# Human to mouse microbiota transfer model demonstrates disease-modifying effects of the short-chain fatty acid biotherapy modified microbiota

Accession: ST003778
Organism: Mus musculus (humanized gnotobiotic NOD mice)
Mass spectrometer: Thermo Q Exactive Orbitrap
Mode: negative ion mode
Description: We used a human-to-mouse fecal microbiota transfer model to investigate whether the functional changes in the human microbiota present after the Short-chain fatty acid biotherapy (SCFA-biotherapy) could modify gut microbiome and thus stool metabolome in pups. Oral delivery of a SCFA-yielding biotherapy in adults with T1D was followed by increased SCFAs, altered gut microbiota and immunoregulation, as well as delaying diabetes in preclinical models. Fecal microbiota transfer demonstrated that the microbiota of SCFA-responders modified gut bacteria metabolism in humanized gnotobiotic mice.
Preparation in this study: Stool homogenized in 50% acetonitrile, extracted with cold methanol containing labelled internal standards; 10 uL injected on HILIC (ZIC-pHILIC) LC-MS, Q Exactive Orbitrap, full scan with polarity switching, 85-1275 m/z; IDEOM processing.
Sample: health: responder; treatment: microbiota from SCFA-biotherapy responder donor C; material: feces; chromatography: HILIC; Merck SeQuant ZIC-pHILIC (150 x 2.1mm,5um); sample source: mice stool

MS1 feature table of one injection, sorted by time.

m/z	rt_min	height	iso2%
179.0295	13.22	3.7e5	-
401.0715	13.22	3.5e5	-
468.1716	13.22	2.9e5	-
485.1500	13.22	2.5e5	-
244.0459	13.24	1.3e6	-
316.5497	13.24	3.5e5	-
311.0989	13.24	3.3e5	-
483.1824	13.24	2.7e5	-
383.0692	13.25	1.7e6	-
232.0823	13.25	9.8e5	-
156.9430	13.25	8.9e5	-
256.0938	13.25	8.2e5	-
245.1140	13.25	7.5e5	-
189.0766	13.25	5.5e5	-
255.0430	13.25	4.2e5	-
325.1002	13.25	2.7e5	-
386.1299	13.25	2.6e5	-
318.1304	13.27	2.6e6	-
222.9147	13.27	4.1e5	-
195.0766	13.27	2.8e5	-
229.0826	13.28	9.9e5	-
173.0929	13.28	8.2e5	-
340.1132	13.28	4.1e5	-
287.0891	13.28	2.9e5	-
634.1058	13.30	4.0e5	-
397.1603	13.30	3.8e5	-
174.0770	13.31	2.2e6	-
335.1226	13.31	5.6e5	-
767.1454	13.31	4.8e5	-
87.0085	13.31	3.5e5	-
194.0325	13.33	5.1e5	-
221.0124	13.33	5.0e5	-
365.1347	13.33	3.3e5	-
165.0258	13.33	3.0e5	-
179.0827	13.33	2.7e5	-
115.0035	13.34	6.3e5	-
251.0558	13.36	2.5e6	-
247.0821	13.36	2.0e6	-
330.0807	13.36	7.6e5	-
314.1443	13.36	5.3e5	-
327.1168	13.36	4.4e5	-
319.1339	13.37	4.1e5	-
257.1141	13.39	2.5e6	-
87.0087	13.39	3.6e5	-
165.0550	13.39	3.1e5	-
289.0706	13.39	3.0e5	-
260.1248	13.39	2.9e5	-
364.0489	13.40	1.6e6	-
366.0454	13.40	1.1e6	-
279.0961	13.40	3.9e5	-
207.0297	13.42	1.5e6	-
487.3050	13.42	1.2e6	-
224.0926	13.42	6.0e5	-
405.0479	13.42	2.9e5	-
260.0537	13.42	2.8e5	-
335.0786	13.42	2.7e5	-
252.0608	13.44	3.3e5	-
207.0661	13.44	2.6e5	-
224.0563	13.45	2.8e6	-
236.0565	13.45	4.3e5	-
163.0247	13.47	4.1e5	-
289.0922	13.47	2.9e5	-
194.0821	13.48	7.3e5	-
94.0293	13.48	6.1e5	-
345.1420	13.48	3.5e5	-
253.1305	13.48	3.2e5	-
227.0771	13.48	2.9e5	-
367.0474	13.48	2.8e5	-
418.1465	13.50	9.1e5	-
413.1293	13.50	2.6e5	-
334.0771	13.51	2.3e6	-
226.0832	13.51	9.4e5	-
271.1297	13.51	8.9e5	-
235.0458	13.51	5.0e5	-
351.0387	13.51	2.9e5	-
263.1125	13.51	2.9e5	-
241.1304	13.54	2.6e6	-
362.1324	13.54	6.5e5	-
324.1175	13.54	4.7e5	-
242.0337	13.54	2.8e5	-
187.0610	13.56	9.4e5	-
321.1682	13.56	3.7e5	-
405.1504	13.56	3.4e5	-
94.9805	13.57	2.0e6	-
226.0718	13.57	1.1e6	-
355.1492	13.57	8.0e5	-
306.1060	13.57	7.9e5	-
273.1456	13.59	6.5e5	-
195.0079	13.59	5.2e5	-
274.0562	13.59	3.7e5	-
217.0173	13.59	3.1e5	-
390.1511	13.59	2.9e5	-
359.1571	13.59	2.8e5	-
242.1341	13.59	2.6e5	-
326.0868	13.59	2.6e5	-
220.0823	13.60	6.8e5	-
224.0204	13.60	2.9e5	-
94.0294	13.62	5.4e5	-
264.0724	13.62	2.8e5	-
212.0563	13.63	1.6e6	-
